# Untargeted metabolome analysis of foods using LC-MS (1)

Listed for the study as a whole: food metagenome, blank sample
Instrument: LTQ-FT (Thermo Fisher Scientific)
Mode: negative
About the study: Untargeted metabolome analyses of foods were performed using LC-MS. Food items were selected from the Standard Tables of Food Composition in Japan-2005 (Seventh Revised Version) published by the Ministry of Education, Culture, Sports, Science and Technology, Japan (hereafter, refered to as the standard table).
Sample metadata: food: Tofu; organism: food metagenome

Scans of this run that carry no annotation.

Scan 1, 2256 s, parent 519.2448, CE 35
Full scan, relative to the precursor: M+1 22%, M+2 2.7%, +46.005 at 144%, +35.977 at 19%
#	mass	Relative intensity
1	160.938	47
2	178.960	19
3	189.131	27
4	191.099	8
5	205.142	7
6	207.036	100
7	225.102	23
8	357.139	6
9	365.213	6
10	386.141	7
11	387.163	51
12	461.280	30
13	475.253	81
14	501.374	12

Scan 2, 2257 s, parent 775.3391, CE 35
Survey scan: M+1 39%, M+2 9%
#	mass	Relative intensity
1	307.088	14
2	316.113	7
3	388.329	38
4	389.228	64
5	665.475	35
6	687.456	6
7	689.183	16
8	715.398	10
9	733.506	30
10	744.790	16
11	746.335	8
12	747.433	17
13	749.873	14
14	759.259	100

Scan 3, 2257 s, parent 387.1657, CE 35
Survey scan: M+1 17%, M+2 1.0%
#	mass	Relative intensity
1	112.919	2
2	119.000	3
3	163.085	34
4	164.082	50
5	165.142	4
6	207.107	53
7	208.104	100
8	209.155	14
9	225.139	3
10	226.187	4
11	370.232	28
12	371.157	8

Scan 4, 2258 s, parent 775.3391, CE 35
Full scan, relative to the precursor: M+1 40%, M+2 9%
#	mass	Relative intensity
1	386.085	46
2	387.249	100
3	513.443	3
4	567.222	3
5	569.178	2
6	610.293	3
7	701.967	4
8	756.084	3

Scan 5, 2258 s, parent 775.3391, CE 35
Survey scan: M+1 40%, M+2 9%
#	mass	Relative intensity
1	386.665	46
2	387.333	100
3	388.186	26
4	505.367	5
5	566.684	4
6	611.005	3
7	691.145	4
8	730.127	6
9	732.290	3
10	739.295	14
11	746.697	4
12	753.805	5
13	757.443	9
14	758.402	7

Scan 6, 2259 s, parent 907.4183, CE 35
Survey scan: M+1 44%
#	mass	Relative intensity
1	386.102	8
2	387.345	100
3	388.272	55
4	389.215	13
5	517.507	7
6	680.972	7
7	850.047	20
8	850.682	7
9	859.499	7
10	883.822	9
11	885.388	9
12	888.299	19
13	889.416	16
14	890.146	9

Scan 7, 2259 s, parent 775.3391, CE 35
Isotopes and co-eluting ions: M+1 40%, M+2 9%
#	mass	Relative intensity
1	387.424	49
2	389.182	15
3	439.507	13
4	455.331	12
5	554.312	9
6	571.417	18
7	600.415	20
8	625.894	17
9	630.343	10
10	695.325	8
11	711.462	24
12	741.385	71
13	745.928	32
14	759.507	100

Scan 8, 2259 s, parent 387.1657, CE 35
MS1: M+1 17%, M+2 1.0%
#	mass	Relative intensity
1	112.935	4
2	119.036	4
3	143.129	3
4	163.090	34
5	164.035	39
6	165.187	5
7	207.081	65
8	208.070	100
9	209.119	21
10	226.116	5
11	370.182	34
12	371.241	8

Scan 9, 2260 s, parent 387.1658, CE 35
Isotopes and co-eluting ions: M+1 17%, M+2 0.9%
#	mass	Relative intensity
1	118.915	3
2	145.152	2
3	163.015	46
4	207.052	100
5	225.071	3
6	369.297	28

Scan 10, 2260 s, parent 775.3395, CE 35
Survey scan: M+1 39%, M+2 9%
#	mass	Relative intensity
1	386.398	20
2	387.309	100
3	442.134	3
4	613.344	3
5	645.128	2
6	738.261	2
7	744.461	5
8	757.462	7

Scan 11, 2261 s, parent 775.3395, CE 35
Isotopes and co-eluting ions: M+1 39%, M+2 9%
#	mass	Relative intensity
1	387.265	69
2	388.208	100
3	569.781	13

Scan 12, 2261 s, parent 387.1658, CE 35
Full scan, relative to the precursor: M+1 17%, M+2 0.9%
#	mass	Relative intensity
1	112.954	2
2	118.988	2
3	146.105	2
4	163.013	39
5	164.075	41
6	165.146	4
7	207.076	62
8	208.091	100
9	209.183	17
10	225.191	2
11	226.227	5
12	370.216	33
13	371.300	8

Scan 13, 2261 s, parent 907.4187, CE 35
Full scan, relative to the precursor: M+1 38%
#	mass	Relative intensity
1	363.021	24
2	387.362	31
3	388.075	16
4	762.424	87
5	822.306	50
6	832.100	27
7	835.500	34
8	850.633	100
9	851.618	58
10	864.096	72
11	872.385	23
12	878.614	58
13	889.850	55
14	890.579	87

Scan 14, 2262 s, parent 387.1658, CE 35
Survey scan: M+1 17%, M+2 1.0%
#	mass	Relative intensity
1	113.028	3
2	118.912	3
3	163.099	51
4	207.046	100
5	225.061	4
6	369.279	20

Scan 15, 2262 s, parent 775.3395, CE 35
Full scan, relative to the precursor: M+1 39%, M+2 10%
#	mass	Relative intensity
1	386.120	21
2	387.356	79
3	388.191	100
4	411.403	15
5	459.213	20
6	472.361	7
7	476.031	16
8	611.303	9
9	649.755	14
10	655.730	18
11	721.336	13
12	731.644	9
13	732.460	9
14	758.519	40

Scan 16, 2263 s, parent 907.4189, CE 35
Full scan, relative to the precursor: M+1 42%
#	mass	Relative intensity
1	387.271	100
2	510.532	12
3	514.364	12
4	517.343	14
5	710.309	12
6	735.740	17
7	846.214	21
8	850.471	40
9	851.181	12
10	859.366	23
11	877.579	71
12	883.721	60
13	889.344	29
14	890.247	39

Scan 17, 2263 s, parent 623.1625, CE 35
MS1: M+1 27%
#	mass	Relative intensity
1	253.126	100
2	562.343	2
3	576.965	84
4	579.214	6
5	605.267	2

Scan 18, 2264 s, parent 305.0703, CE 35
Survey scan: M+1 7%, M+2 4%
#	mass	Relative intensity
1	96.855	35
2	179.032	3
3	225.198	100
4	261.237	13
5	287.043	4

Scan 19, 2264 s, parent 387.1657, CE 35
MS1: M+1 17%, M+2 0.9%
#	mass	Relative intensity
1	112.862	4
2	118.916	2
3	142.941	2
4	163.111	57
5	207.125	100
6	225.140	3
7	369.226	27

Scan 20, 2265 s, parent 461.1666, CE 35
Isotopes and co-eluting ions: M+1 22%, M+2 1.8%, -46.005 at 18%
#	mass	Relative intensity
1	415.196	100

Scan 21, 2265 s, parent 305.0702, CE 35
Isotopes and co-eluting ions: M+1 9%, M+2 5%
#	mass	Relative intensity
1	142.995	2
2	225.093	100
3	287.177	3

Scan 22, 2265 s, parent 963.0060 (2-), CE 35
#	mass	Relative intensity
1	627.414	6
2	834.270	2
3	849.237	100
4	897.684	8
5	939.418	2
6	945.477	3
7	1052.632	4
8	1698.833	11
9	1699.802	8

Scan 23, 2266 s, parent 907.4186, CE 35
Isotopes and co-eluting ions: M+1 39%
#	mass	Relative intensity
1	342.349	34
2	387.166	17
3	389.320	17
4	465.481	42
5	494.432	20
6	545.653	32
7	700.275	28
8	734.525	17
9	864.172	81
10	872.169	17
11	877.546	62
12	879.025	48
13	890.629	40
14	893.758	100

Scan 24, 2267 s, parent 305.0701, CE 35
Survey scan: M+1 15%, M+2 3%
#	mass	Relative intensity
1	225.086	100
2	287.107	4

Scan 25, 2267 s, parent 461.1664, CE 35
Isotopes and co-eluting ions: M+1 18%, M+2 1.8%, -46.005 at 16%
#	mass	Relative intensity
1	415.172	100

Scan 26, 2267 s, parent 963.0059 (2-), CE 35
#	mass	Relative intensity
1	627.350	6
2	834.317	3
3	840.318	3
4	849.248	100
5	897.737	9
6	945.400	3
7	1052.625	3
8	1053.655	2
9	1698.833	11
10	1699.858	8

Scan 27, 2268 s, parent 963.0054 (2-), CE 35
#	mass	Relative intensity
1	627.395	7
2	834.172	3
3	849.045	100
4	897.055	2
5	897.725	9
6	945.511	4
7	1052.571	4
8	1698.813	18
9	1699.856	3

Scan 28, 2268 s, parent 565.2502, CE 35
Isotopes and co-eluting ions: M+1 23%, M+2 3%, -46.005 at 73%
#	mass	Relative intensity
1	197.160	6
2	223.090	4
3	241.131	23
4	341.217	13
5	342.294	5
6	361.312	6
7	385.317	4
8	403.161	34
9	404.307	5
10	475.147	5
11	505.132	11
12	519.315	100
13	520.326	21
14	547.370	6

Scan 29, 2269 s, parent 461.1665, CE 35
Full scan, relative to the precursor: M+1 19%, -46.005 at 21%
#	mass	Relative intensity
1	415.194	100

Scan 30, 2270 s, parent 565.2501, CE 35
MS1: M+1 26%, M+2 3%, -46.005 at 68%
#	mass	Relative intensity
1	197.064	6
2	241.117	33
3	242.147	5
4	283.186	5
5	323.101	4
6	341.162	24
7	385.293	5
8	403.169	37
9	404.276	8
10	475.186	5
11	505.283	10
12	519.310	100
13	520.499	14
14	547.258	9

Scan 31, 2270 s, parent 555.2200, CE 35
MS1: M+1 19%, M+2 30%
#	mass	Relative intensity
1	393.129	7
2	519.288	100

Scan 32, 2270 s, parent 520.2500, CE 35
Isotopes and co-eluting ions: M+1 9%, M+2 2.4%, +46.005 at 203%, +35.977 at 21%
#	mass	Relative intensity
1	161.036	45
2	163.166	7
3	178.955	17
4	189.069	30
5	191.061	6
6	207.068	100
7	208.049	12
8	225.067	37
9	387.121	77
10	388.060	12
11	461.252	27
12	462.363	7
13	501.271	24
14	502.449	6

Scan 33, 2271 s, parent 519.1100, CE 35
#	mass	Relative intensity
1	160.956	17
2	163.075	4
3	179.133	5
4	189.046	16
5	207.097	42
6	225.033	20
7	313.266	2
8	369.316	2
9	387.208	20
10	461.348	15
11	475.253	100
12	501.317	10

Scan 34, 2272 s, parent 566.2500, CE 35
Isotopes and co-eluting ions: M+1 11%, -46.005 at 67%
#	mass	Relative intensity
1	197.150	8
2	222.934	5
3	241.098	32
4	341.195	14
5	343.265	5
6	385.234	10
7	403.155	29
8	404.239	6
9	475.241	8
10	505.134	9
11	519.323	100
12	520.138	6
13	529.352	5
14	547.297	13

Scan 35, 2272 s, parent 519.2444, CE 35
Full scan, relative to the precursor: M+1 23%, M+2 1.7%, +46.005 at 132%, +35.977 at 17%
#	mass	Relative intensity
1	160.975	44
2	179.017	15
3	189.141	27
4	191.092	7
5	207.096	100
6	208.168	15
7	225.036	33
8	387.101	69
9	388.243	11
10	461.319	29
11	462.365	6
12	476.243	9
13	501.328	22
14	502.394	7

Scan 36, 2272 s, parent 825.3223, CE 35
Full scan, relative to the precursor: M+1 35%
#	mass	Relative intensity
1	305.078	73
2	343.103	22
3	591.250	46
4	723.429	100
5	765.546	88
6	792.376	86
7	815.490	23

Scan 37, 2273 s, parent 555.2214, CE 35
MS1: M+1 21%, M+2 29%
#	mass	Relative intensity
1	196.993	2
2	393.205	7
3	519.327	100

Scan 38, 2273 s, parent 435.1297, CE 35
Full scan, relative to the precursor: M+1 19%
#	mass	Relative intensity
1	315.142	100
2	345.237	33
3	417.259	11

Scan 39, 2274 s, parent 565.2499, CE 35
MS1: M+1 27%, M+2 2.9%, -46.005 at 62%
#	mass	Relative intensity
1	519.301	100

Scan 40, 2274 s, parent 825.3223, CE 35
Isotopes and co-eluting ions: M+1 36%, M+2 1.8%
#	mass	Relative intensity
1	305.152	92
2	392.225	47
3	393.367	52
4	568.005	69
5	585.314	39
6	588.139	46
7	687.018	82
8	728.594	51
9	736.547	81
10	780.931	34
11	785.404	47
12	789.407	72
13	806.154	61
14	810.134	100

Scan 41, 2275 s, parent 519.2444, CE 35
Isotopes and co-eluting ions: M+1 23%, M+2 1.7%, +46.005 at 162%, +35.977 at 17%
#	mass	Relative intensity
1	161.033	38
2	163.011	8
3	178.997	18
4	189.158	20
5	190.128	4
6	191.022	6
7	207.048	100
8	208.121	12
9	225.016	39
10	387.122	72
11	388.280	8
12	461.252	28
13	462.376	5
14	501.361	21

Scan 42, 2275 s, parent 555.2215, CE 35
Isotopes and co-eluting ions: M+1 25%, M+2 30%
#	mass	Relative intensity
1	197.085	2
2	393.166	8
3	519.290	100

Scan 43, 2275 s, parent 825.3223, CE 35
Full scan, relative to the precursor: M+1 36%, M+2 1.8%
#	mass	Relative intensity
1	491.076	25
2	699.260	34
3	704.466	32
4	723.797	27
5	724.542	39
6	785.966	21
7	787.544	38
8	792.405	74
9	795.572	85
10	806.140	43
11	807.724	100
12	808.643	24
13	809.386	33
14	810.631	46

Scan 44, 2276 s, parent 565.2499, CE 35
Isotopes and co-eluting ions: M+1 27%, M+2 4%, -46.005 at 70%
#	mass	Relative intensity
1	519.331	100

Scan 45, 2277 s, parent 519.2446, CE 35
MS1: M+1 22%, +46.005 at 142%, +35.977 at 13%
#	mass	Relative intensity
1	160.984	44
2	163.161	8
3	178.961	16
4	189.108	26
5	191.030	10
6	207.118	100
7	225.145	45
8	232.843	4
9	293.088	5
10	369.390	7
11	387.233	48
12	461.352	24
13	475.240	98
14	501.303	18

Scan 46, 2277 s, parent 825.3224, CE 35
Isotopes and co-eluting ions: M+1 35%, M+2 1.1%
#	mass	Relative intensity
1	364.061	18
2	387.885	31
3	418.872	53
4	479.120	53
5	609.617	19
6	620.735	24
7	636.639	36
8	696.120	27
9	765.279	16
10	781.122	99
11	803.608	30
12	806.252	23
13	807.414	100

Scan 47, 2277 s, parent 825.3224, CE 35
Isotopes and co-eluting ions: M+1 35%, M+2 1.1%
#	mass	Relative intensity
1	304.878	40
2	568.411	22
3	627.573	31
4	659.052	33
5	665.368	46
6	697.681	32
7	703.355	68
8	782.502	68
9	788.446	57
10	795.436	48
11	808.531	36
12	809.522	26
13	810.823	100
14	816.516	51

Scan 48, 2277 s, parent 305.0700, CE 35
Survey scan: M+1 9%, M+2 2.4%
#	mass	Relative intensity
1	96.886	57
2	225.129	100
3	226.091	20

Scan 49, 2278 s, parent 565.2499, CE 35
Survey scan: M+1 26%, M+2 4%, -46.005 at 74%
#	mass	Relative intensity
1	519.291	100

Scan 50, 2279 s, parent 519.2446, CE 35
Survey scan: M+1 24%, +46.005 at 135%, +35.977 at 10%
#	mass	Relative intensity
1	159.045	5
2	160.928	38
3	163.032	7
4	178.791	16
5	189.176	26
6	190.838	5
7	207.173	100
8	225.126	46
9	293.189	4
10	309.348	6
11	387.125	64
12	461.220	24
13	475.210	79
14	501.318	19

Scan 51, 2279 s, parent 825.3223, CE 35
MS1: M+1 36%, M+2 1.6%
#	mass	Relative intensity
1	261.173	15
2	518.390	16
3	520.301	18
4	592.413	13
5	692.894	31
6	697.443	33
7	724.971	34
8	753.462	23
9	786.355	56
10	795.840	25
11	807.406	37
12	808.232	14
13	810.340	100
14	811.371	41

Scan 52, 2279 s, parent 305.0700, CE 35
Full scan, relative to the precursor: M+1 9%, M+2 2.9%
#	mass	Relative intensity
1	96.893	63
2	225.129	100
3	226.128	40

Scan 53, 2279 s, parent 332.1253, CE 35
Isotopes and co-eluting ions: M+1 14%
#	mass	Relative intensity
1	127.933	100
2	203.062	3
3	314.202	61

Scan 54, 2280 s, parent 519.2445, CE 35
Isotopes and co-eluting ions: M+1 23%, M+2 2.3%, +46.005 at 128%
#	mass	Relative intensity
1	161.019	34
2	163.026	6
3	179.137	17
4	189.117	24
5	191.027	7
6	207.139	100
7	225.168	37
8	365.333	5
9	369.123	6
10	387.159	59
11	461.288	26
12	473.246	8
13	475.199	49
14	501.317	22

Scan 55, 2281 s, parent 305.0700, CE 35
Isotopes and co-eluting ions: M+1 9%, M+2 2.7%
#	mass	Relative intensity
1	225.125	100
2	226.080	40
3	287.143	2

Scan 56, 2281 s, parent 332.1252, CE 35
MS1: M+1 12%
#	mass	Relative intensity
1	127.932	100
2	167.060	2
3	203.143	3
4	314.139	68

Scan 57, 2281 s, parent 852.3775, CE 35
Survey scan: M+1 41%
#	mass	Relative intensity
1	314.285	7
2	332.185	51
3	332.990	5
4	510.218	10
5	604.367	4
6	665.824	4
7	666.462	10
8	771.475	11
9	808.241	100
10	811.759	7
11	812.716	7
12	830.625	4
13	833.239	4
14	834.323	9

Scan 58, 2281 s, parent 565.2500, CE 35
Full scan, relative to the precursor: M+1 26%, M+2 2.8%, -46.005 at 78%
#	mass	Relative intensity
1	167.031	4
2	196.994	3
3	387.148	16
4	390.467	3
5	404.985	11
6	423.273	6
7	435.508	3
8	477.180	5
9	505.408	4
10	519.148	7
11	520.626	15
12	521.399	100
13	547.458	3
14	549.184	11

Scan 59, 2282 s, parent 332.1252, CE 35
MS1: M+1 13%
#	mass	Relative intensity
1	127.946	100
2	167.041	2
3	203.173	3
4	314.136	67

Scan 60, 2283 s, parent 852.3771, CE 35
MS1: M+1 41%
#	mass	Relative intensity
1	314.158	6
2	332.300	47
3	334.196	4
4	434.312	5
5	517.070	4
6	546.602	5
7	771.191	12
8	772.744	6
9	807.026	4
10	808.254	100
11	819.628	6
12	821.154	8
13	831.144	6
14	834.154	26

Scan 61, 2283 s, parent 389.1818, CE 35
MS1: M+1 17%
#	mass	Relative intensity
1	112.934	5
2	118.884	3
3	147.094	5
4	148.966	3
5	161.032	3
6	190.975	4
7	208.043	6
8	209.216	44
9	227.234	14
10	329.121	5
11	343.090	45
12	353.312	2
13	370.401	3
14	371.321	100

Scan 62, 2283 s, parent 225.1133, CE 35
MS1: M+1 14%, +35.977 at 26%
#	mass	Relative intensity
1	135.061	26
2	147.032	52
3	163.043	43
4	165.081	87
5	178.878	4
6	181.103	100
7	189.164	4
8	195.123	3
9	207.140	100
10	209.114	3

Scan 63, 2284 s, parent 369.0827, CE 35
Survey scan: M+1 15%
#	mass	Relative intensity
1	128.826	11
2	187.005	2
3	205.058	37
4	223.037	100
5	351.014	5

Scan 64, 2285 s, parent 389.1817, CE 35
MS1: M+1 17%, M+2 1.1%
#	mass	Relative intensity
1	112.862	6
2	118.923	5
3	142.967	3
4	147.024	6
5	164.145	2
6	178.941	3
7	191.071	4
8	208.121	5
9	209.084	75
10	227.183	17
11	281.209	4
12	343.147	35
13	353.217	3
14	371.210	100

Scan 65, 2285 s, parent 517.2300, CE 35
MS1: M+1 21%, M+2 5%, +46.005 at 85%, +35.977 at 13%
#	mass	Relative intensity
1	152.970	20
2	175.106	8
3	188.947	4
4	190.983	4
5	193.006	11
6	205.055	73
7	223.100	35
8	233.006	4
9	235.050	10
10	337.104	6
11	355.248	6
12	365.230	10
13	385.242	100
14	471.279	5

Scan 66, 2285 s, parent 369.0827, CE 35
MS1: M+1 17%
#	mass	Relative intensity
1	110.965	2
2	128.926	8
3	186.990	3
4	205.030	34
5	223.031	100
6	350.889	2

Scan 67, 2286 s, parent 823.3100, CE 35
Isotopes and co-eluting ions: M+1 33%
#	mass	Relative intensity
1	332.234	29
2	386.945	43
3	466.482	24
4	660.718	23
5	721.117	33
6	779.712	27
7	787.226	62
8	792.163	94
9	798.959	83
10	799.795	100
11	801.338	23
12	804.524	89
13	805.239	49
14	808.205	100

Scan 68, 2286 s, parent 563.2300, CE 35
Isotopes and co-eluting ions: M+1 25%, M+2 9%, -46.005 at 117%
#	mass	Relative intensity
1	269.051	3
2	517.290	100
3	519.338	28
4	543.175	3
5	544.475	3
6	545.292	9

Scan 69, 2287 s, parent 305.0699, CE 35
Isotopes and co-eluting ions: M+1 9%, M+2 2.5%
#	mass	Relative intensity
1	96.806	45
2	225.147	100
3	287.192	3

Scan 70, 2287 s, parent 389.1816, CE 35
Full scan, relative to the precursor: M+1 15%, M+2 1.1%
#	mass	Relative intensity
1	112.950	5
2	118.914	6
3	142.959	3
4	147.064	5
5	162.965	3
6	179.051	2
7	191.006	4
8	209.037	93
9	227.125	22
10	329.172	2
11	343.110	24
12	371.327	100

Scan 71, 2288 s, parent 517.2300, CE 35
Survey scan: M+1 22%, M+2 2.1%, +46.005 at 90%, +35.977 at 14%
#	mass	Relative intensity
1	153.047	32
2	160.059	5
3	161.042	14
4	175.101	9
5	191.140	5
6	193.111	18
7	205.200	79
8	223.065	27
9	235.141	8
10	265.192	8
11	295.125	8
12	337.245	9
13	365.197	14
14	385.226	100

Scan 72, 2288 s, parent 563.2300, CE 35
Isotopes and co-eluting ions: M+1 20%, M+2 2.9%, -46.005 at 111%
#	mass	Relative intensity
1	269.171	8
2	419.231	4
3	517.363	100
4	519.352	19
5	545.261	6

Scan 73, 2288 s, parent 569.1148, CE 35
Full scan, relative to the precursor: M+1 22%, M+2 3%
#	mass	Relative intensity
1	178.640	12
2	326.996	15
3	371.107	100

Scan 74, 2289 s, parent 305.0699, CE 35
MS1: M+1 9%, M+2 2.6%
#	mass	Relative intensity
1	96.825	43
2	225.120	100

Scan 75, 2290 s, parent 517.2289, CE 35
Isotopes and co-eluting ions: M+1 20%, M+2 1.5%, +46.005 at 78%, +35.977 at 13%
#	mass	Relative intensity
1	153.046	32
2	160.984	13
3	175.124	13
4	191.105	8
5	193.024	15
6	205.165	71
7	223.109	23
8	235.150	7
9	265.131	7
10	295.201	5
11	365.165	13
12	385.264	100
13	479.304	6
14	481.116	12

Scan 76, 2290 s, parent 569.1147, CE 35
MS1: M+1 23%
#	mass	Relative intensity
1	172.961	6
2	197.064	18
3	265.156	10
4	327.148	19
5	352.883	3
6	371.067	100
7	389.190	10
8	551.017	3

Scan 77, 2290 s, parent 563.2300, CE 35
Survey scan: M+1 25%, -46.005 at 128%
#	mass	Relative intensity
1	269.164	11
2	517.328	100
3	519.293	15
4	544.717	3
5	545.470	3

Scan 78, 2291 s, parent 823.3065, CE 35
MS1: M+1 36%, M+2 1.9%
#	mass	Relative intensity
1	737.046	24
2	776.914	50
3	777.619	58
4	779.686	25
5	782.973	23
6	785.876	34
7	786.659	39
8	792.203	52
9	792.831	87
10	799.263	80
11	801.408	89
12	805.723	29
13	808.211	100
14	809.047	47

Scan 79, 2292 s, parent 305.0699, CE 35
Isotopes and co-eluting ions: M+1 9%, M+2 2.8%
#	mass	Relative intensity
1	96.853	48
2	225.108	100

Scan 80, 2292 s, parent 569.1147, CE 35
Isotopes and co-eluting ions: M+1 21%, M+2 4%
#	mass	Relative intensity
1	173.043	5
2	197.041	13
3	265.149	10
4	327.098	16
5	371.057	100
6	389.200	6
7	525.192	3
8	533.206	3
9	550.991	6

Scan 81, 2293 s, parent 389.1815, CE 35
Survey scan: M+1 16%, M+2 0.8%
#	mass	Relative intensity
1	112.996	5
2	118.931	5
3	130.909	3
4	142.956	5
5	147.123	6
6	149.040	2
7	161.027	2
8	178.956	4
9	209.082	92
10	210.129	15
11	227.172	14
12	329.225	3
13	371.217	100
14	372.320	20

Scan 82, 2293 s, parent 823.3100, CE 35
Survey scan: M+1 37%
#	mass	Relative intensity
1	647.608	21
2	708.599	40
3	714.545	23
4	732.705	40
5	779.690	57
6	791.124	68
7	792.292	64
8	798.903	92
9	799.543	60
10	800.861	39
11	801.521	100
12	804.371	21
13	808.108	77
14	808.792	37

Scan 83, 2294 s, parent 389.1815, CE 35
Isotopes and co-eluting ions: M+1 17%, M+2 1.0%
#	mass	Relative intensity
1	113.004	4
2	118.966	5
3	143.072	3
4	147.063	6
5	160.987	3
6	209.093	69
7	210.166	14
8	227.173	16
9	228.202	2
10	329.270	3
11	353.254	2
12	371.234	100
13	372.306	30

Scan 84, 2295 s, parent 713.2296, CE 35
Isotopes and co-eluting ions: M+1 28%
#	mass	Relative intensity
1	235.074	4
2	341.244	15
3	371.084	3
4	383.106	4
5	389.149	80
6	431.201	38
7	461.010	26
8	491.060	100
9	517.248	89
10	533.272	5
11	551.126	74
12	665.108	5
13	694.590	7

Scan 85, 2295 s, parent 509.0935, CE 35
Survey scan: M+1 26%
#	mass	Relative intensity
1	166.982	6
2	172.954	10
3	235.128	7
4	297.138	12
5	323.135	4
6	341.142	100
7	359.045	5
8	413.294	6
9	463.143	2
10	491.023	5

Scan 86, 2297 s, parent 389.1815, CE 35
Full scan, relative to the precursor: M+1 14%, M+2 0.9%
#	mass	Relative intensity
1	112.902	4
2	118.929	5
3	142.944	2
4	147.179	3
5	160.996	5
6	178.933	2
7	209.100	55
8	210.091	8
9	227.114	13
10	289.209	2
11	311.267	2
12	329.230	6
13	371.180	100
14	372.333	24

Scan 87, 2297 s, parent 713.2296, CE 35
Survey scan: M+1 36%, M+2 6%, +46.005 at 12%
#	mass	Relative intensity
1	235.134	5
2	295.112	3
3	341.179	11
4	383.190	7
5	389.193	56
6	431.198	34
7	443.033	5
8	460.970	23
9	491.118	91
10	517.223	100
11	532.984	4
12	550.977	48
13	665.252	5
14	694.665	3

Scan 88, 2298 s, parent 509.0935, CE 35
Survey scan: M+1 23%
#	mass	Relative intensity
1	167.026	8
2	172.983	9
3	235.045	4
4	279.109	3
5	297.133	11
6	341.153	100
7	359.123	9
8	413.290	4
9	491.055	7

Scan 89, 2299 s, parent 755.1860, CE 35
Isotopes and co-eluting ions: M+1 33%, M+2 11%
#	mass	Relative intensity
1	261.192	8
2	287.089	9
3	305.036	41
4	323.029	8
5	327.003	7
6	356.718	7
7	395.170	10
8	449.189	100
9	561.164	10
10	591.188	8
11	621.523	6
12	644.855	11
13	711.129	10
14	719.256	11

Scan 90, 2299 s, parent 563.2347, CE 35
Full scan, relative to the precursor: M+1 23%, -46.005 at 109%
#	mass	Relative intensity
1	269.036	11
2	270.153	4
3	368.290	2
4	400.960	2
5	402.133	4
6	418.995	3
7	492.299	4
8	502.417	7
9	517.286	77
10	518.330	100
11	519.313	10
12	520.447	3
13	545.301	11
14	546.357	3

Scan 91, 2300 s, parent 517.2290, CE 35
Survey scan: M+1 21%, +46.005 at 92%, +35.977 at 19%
#	mass	Relative intensity
1	153.030	23
2	161.020	12
3	190.220	3
4	191.161	7
5	205.138	71
6	206.227	10
7	223.036	32
8	224.111	3
9	232.794	4
10	365.183	9
11	385.180	100
12	386.243	14
